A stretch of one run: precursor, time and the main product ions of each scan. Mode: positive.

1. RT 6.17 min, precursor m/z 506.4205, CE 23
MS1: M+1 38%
| 65.0869 | 279 |;
| 138.9489 | 349 |;
| 144.9893 | 320 |;
| 161.1229 | 288 |;
| 202.0778 | 1000 |;
| 204.2402 | 312 |;
| 286.1025 | 307 |

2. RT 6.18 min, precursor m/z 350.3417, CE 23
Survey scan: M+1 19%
| 88.9783 | 22 |;
| 90.9764 | 24 |;
| 94.9719 | 19 |;
| 102.1096 | 19 |;
| 202.0780 | 96 |;
| 203.0827 | 23 |;
| 283.8159 | 19 |;
| 292.2202 | 23 |;
| 324.2209 | 21 |;
| 350.3417 | 1000 |

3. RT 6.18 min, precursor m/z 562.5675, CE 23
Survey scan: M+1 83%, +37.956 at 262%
| 62.0203 | 15 |;
| 93.8831 | 18 |;
| 202.0775 | 61 |;
| 208.1363 | 15 |;
| 261.7402 | 15 |;
| 341.8311 | 14 |;
| 475.0005 | 14 |;
| 476.6875 | 17 |;
| 481.0899 | 16 |;
| 520.7619 | 16 |;
| 562.5665 | 1000 |

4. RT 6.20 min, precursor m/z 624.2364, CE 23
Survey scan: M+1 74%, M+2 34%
| 124.9026 | 292 |;
| 184.0740 | 300 |;
| 193.2011 | 244 |;
| 202.0776 | 1000 |;
| 241.9814 | 264 |;
| 427.8033 | 273 |;
| 474.4276 | 304 |;
| 543.7616 | 287 |

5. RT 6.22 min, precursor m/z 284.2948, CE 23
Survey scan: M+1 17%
| 202.0779 | 9 |;
| 284.2945 | 1000 |

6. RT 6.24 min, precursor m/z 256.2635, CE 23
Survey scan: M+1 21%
| 202.0773 | 5 |;
| 256.2632 | 1000 |

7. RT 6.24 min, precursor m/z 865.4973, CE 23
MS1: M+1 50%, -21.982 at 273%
| 184.0733 | 7 |;
| 202.0778 | 14 |;
| 463.2196 | 6 |;
| 527.2135 | 8 |;
| 865.4958 | 1000 |

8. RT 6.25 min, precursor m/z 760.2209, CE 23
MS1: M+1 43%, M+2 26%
| 149.0447 | 50 |;
| 184.0733 | 1000 |;
| 202.0774 | 112 |;
| 221.0847 | 40 |;
| 225.0435 | 52 |;
| 239.0950 | 39 |;
| 281.0506 | 57 |;
| 283.0485 | 47 |;
| 299.0616 | 217 |;
| 300.0630 | 80 |;
| 301.0600 | 92 |;
| 355.0700 | 87 |;
| 356.0711 | 54 |;
| 357.0679 | 42 |;
| 359.0286 | 55 |;
| 360.0292 | 50 |;
| 361.0281 | 41 |;
| 370.7845 | 31 |;
| 415.0356 | 45 |;
| 417.0357 | 63 |;
| 429.0899 | 64 |;
| 430.0887 | 44 |;
| 431.0872 | 111 |;
| 504.1069 | 54 |;
| 505.1078 | 168 |;
| 618.5181 | 73 |;
| 619.5265 | 40 |;
| 760.2216 | 32 |

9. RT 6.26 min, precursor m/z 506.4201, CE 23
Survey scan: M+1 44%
| 167.0625 | 266 |;
| 176.0485 | 246 |;
| 202.0778 | 1000 |;
| 234.7863 | 249 |;
| 258.7512 | 269 |;
| 310.0960 | 279 |;
| 357.8931 | 292 |;
| 382.2036 | 292 |

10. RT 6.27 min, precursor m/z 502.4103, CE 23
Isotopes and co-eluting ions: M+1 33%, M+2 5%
| 72.0998 | 192 |;
| 149.0447 | 224 |;
| 170.8565 | 232 |;
| 202.0778 | 1000 |;
| 281.0503 | 267 |;
| 299.0621 | 954 |;
| 315.7933 | 185 |;
| 344.9756 | 243 |;
| 359.0273 | 246 |;
| 415.0365 | 655 |;
| 416.0357 | 445 |;
| 419.6556 | 249 |;
| 489.4171 | 426 |

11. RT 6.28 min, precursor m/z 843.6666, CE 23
| 120.9660 | 30 |;
| 133.0862 | 20 |;
| 184.0733 | 36 |;
| 202.0777 | 27 |;
| 339.2891 | 87 |;
| 385.2740 | 43 |;
| 407.2553 | 110 |;
| 447.2576 | 27 |;
| 459.2480 | 398 |;
| 460.2496 | 23 |;
| 505.2323 | 1000 |;
| 506.2358 | 58 |;
| 559.3837 | 89 |

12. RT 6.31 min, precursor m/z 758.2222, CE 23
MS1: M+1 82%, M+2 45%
| 87.9881 | 39 |;
| 88.9351 | 33 |;
| 149.0449 | 132 |;
| 167.0556 | 82 |;
| 184.0734 | 575 |;
| 202.0776 | 169 |;
| 210.2524 | 32 |;
| 220.0099 | 39 |;
| 221.0841 | 204 |;
| 225.0434 | 77 |;
| 239.0946 | 204 |;
| 281.0509 | 454 |;
| 299.0617 | 1000 |;
| 341.0187 | 107 |;
| 355.0699 | 428 |;
| 359.0281 | 380 |;
| 384.8727 | 39 |;
| 415.0363 | 459 |;
| 415.0645 | 39 |;
| 429.0880 | 600 |;
| 503.1071 | 627 |;
| 575.4678 | 61 |;
| 616.4976 | 36 |;
| 617.5161 | 230 |;
| 758.2231 | 114 |

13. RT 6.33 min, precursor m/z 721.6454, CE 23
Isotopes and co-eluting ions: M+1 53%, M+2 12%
| 184.0733 | 272 |;
| 185.0766 | 9 |;
| 202.0778 | 26 |;
| 282.9478 | 6 |;
| 380.3160 | 23 |;
| 447.7306 | 6 |;
| 467.3595 | 17 |;
| 494.5344 | 6 |;
| 630.2678 | 7 |;
| 721.6446 | 1000 |

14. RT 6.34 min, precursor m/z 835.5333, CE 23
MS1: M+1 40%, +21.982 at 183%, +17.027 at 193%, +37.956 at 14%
| 95.0834 | 74 |;
| 104.1070 | 121 |;
| 122.0611 | 80 |;
| 176.0434 | 74 |;
| 184.0732 | 554 |;
| 202.0774 | 383 |;
| 355.0705 | 144 |;
| 357.0689 | 147 |;
| 479.1886 | 88 |;
| 572.2742 | 81 |;
| 575.5032 | 1000 |;
| 748.4957 | 254 |;
| 758.8816 | 78 |;
| 835.5291 | 227 |

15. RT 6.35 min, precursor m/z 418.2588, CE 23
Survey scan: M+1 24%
| 64.1504 | 193 |;
| 68.4774 | 228 |;
| 98.8509 | 193 |;
| 102.7057 | 216 |;
| 117.5533 | 213 |;
| 127.6182 | 225 |;
| 162.5283 | 199 |;
| 166.3164 | 188 |;
| 167.5709 | 175 |;
| 175.2773 | 203 |;
| 193.9941 | 232 |;
| 202.0778 | 1000 |;
| 210.4779 | 224 |;
| 221.4752 | 195 |;
| 230.6875 | 208 |;
| 268.9444 | 255 |;
| 285.6176 | 204 |

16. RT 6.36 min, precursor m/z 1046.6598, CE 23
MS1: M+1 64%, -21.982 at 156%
| 884.6017 | 6 |;
| 1046.6598 | 1000 |

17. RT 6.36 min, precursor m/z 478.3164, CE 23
| 110.1352 | 184 |;
| 168.9665 | 158 |;
| 168.9934 | 196 |;
| 202.0777 | 1000 |

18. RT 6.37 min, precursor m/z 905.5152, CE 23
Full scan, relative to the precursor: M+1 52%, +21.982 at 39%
| 109.8573 | 19 |;
| 184.0733 | 39 |;
| 202.0778 | 105 |;
| 212.9025 | 23 |;
| 283.0190 | 480 |;
| 286.9902 | 83 |;
| 287.9940 | 32 |;
| 315.1345 | 20 |;
| 623.5027 | 126 |;
| 645.4840 | 372 |;
| 645.5395 | 22 |;
| 646.4916 | 28 |;
| 678.6474 | 24 |;
| 835.5433 | 22 |;
| 905.5089 | 1000 |

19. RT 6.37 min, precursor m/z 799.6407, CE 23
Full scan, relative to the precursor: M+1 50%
| 123.9862 | 27 |;
| 133.0862 | 40 |;
| 184.0733 | 1000 |;
| 185.0766 | 56 |;
| 202.0785 | 96 |;
| 207.0282 | 22 |;
| 261.2641 | 23 |;
| 277.2161 | 34 |;
| 403.2328 | 115 |;
| 444.3008 | 23 |;
| 515.3575 | 325 |;
| 616.5003 | 31 |;
| 740.4908 | 59 |

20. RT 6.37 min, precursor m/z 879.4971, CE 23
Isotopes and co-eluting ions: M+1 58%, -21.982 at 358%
| 100.9165 | 9 |;
| 112.8928 | 10 |;
| 138.9638 | 11 |;
| 184.0734 | 23 |;
| 202.0778 | 39 |;
| 286.9903 | 191 |;
| 634.7498 | 13 |;
| 697.5249 | 19 |;
| 833.4573 | 15 |;
| 847.0267 | 11 |;
| 879.4968 | 1000 |

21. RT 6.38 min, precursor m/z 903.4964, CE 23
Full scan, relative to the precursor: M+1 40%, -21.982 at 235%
| 184.0738 | 8 |;
| 202.0774 | 39 |;
| 219.0869 | 7 |;
| 229.9049 | 8 |;
| 274.9959 | 8 |;
| 286.9902 | 206 |;
| 304.9987 | 11 |;
| 513.8962 | 8 |;
| 626.4411 | 8 |;
| 643.5288 | 31 |;
| 903.4974 | 1000 |

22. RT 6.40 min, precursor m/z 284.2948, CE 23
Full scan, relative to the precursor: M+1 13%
| 202.0781 | 12 |;
| 284.2946 | 1000 |

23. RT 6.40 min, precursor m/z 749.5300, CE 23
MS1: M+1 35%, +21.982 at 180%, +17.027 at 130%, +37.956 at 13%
| 184.0733 | 1000 |;
| 185.0767 | 109 |;
| 202.0782 | 68 |

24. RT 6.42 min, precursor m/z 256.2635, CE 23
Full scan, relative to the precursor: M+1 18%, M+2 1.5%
| 202.0778 | 6 |;
| 256.2632 | 1000 |

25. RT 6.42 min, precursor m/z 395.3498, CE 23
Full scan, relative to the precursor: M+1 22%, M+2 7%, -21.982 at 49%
| 50.9374 | 15 |;
| 73.0067 | 14 |;
| 202.0780 | 66 |;
| 351.8046 | 17 |;
| 395.3495 | 1000 |

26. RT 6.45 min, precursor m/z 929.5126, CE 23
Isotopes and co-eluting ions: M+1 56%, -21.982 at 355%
| 202.0780 | 14 |;
| 286.9904 | 217 |;
| 305.0005 | 7 |;
| 647.2544 | 6 |;
| 793.4931 | 7 |;
| 929.5127 | 1000 |

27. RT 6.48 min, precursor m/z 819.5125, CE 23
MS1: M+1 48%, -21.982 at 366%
| 184.0736 | 14 |;
| 202.0780 | 10 |;
| 463.2191 | 10 |;
| 481.2316 | 6 |;
| 819.5121 | 1000 |

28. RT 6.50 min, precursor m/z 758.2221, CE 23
| 82.0169 | 46 |;
| 149.0451 | 84 |;
| 167.0555 | 74 |;
| 184.0733 | 583 |;
| 202.0780 | 212 |;
| 207.9983 | 372 |;
| 221.0849 | 181 |;
| 225.0437 | 129 |;
| 239.0953 | 199 |;
| 281.0514 | 437 |;
| 295.1018 | 87 |;
| 299.0619 | 1000 |;
| 339.2894 | 252 |;
| 341.0188 | 101 |;
| 355.0705 | 538 |;
| 359.0291 | 354 |;
| 415.0369 | 522 |;
| 429.0886 | 731 |;
| 474.9992 | 56 |;
| 503.1078 | 672 |;
| 550.4902 | 61 |;
| 573.4866 | 78 |;
| 617.5150 | 113 |;
| 641.4198 | 69 |;
| 699.4583 | 59 |;
| 700.4874 | 461 |;
| 715.4354 | 45 |;
| 758.2267 | 53 |

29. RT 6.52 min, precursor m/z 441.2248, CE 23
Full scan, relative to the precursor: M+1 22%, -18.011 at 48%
| 52.9433 | 13 |;
| 63.8862 | 15 |;
| 72.0291 | 13 |;
| 90.0427 | 14 |;
| 202.0773 | 68 |;
| 241.8009 | 13 |;
| 264.7299 | 15 |;
| 266.7567 | 13 |;
| 311.0861 | 13 |;
| 351.1142 | 13 |;
| 424.8633 | 15 |;
| 441.2247 | 1000 |

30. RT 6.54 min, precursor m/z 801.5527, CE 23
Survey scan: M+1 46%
| 184.0733 | 844 |;
| 185.0773 | 60 |;
| 202.0781 | 80 |;
| 219.1744 | 1000 |;
| 375.9883 | 21 |;
| 618.4549 | 38 |;
| 742.4516 | 50 |

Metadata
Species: Homo sapiens
Mass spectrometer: Thermo Orbitrap Exploris 240
Preparation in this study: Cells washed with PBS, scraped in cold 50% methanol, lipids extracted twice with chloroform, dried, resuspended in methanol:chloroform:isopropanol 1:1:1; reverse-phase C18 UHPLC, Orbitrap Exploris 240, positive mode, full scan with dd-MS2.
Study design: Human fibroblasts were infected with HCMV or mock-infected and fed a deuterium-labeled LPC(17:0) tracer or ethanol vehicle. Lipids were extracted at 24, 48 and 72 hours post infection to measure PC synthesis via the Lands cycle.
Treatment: HCMV infection (TB40/E-GFP)
Material: cultured fibroblast cells
Time: 24 hours post infection
Strain: HFF-hTERT fibroblasts
Data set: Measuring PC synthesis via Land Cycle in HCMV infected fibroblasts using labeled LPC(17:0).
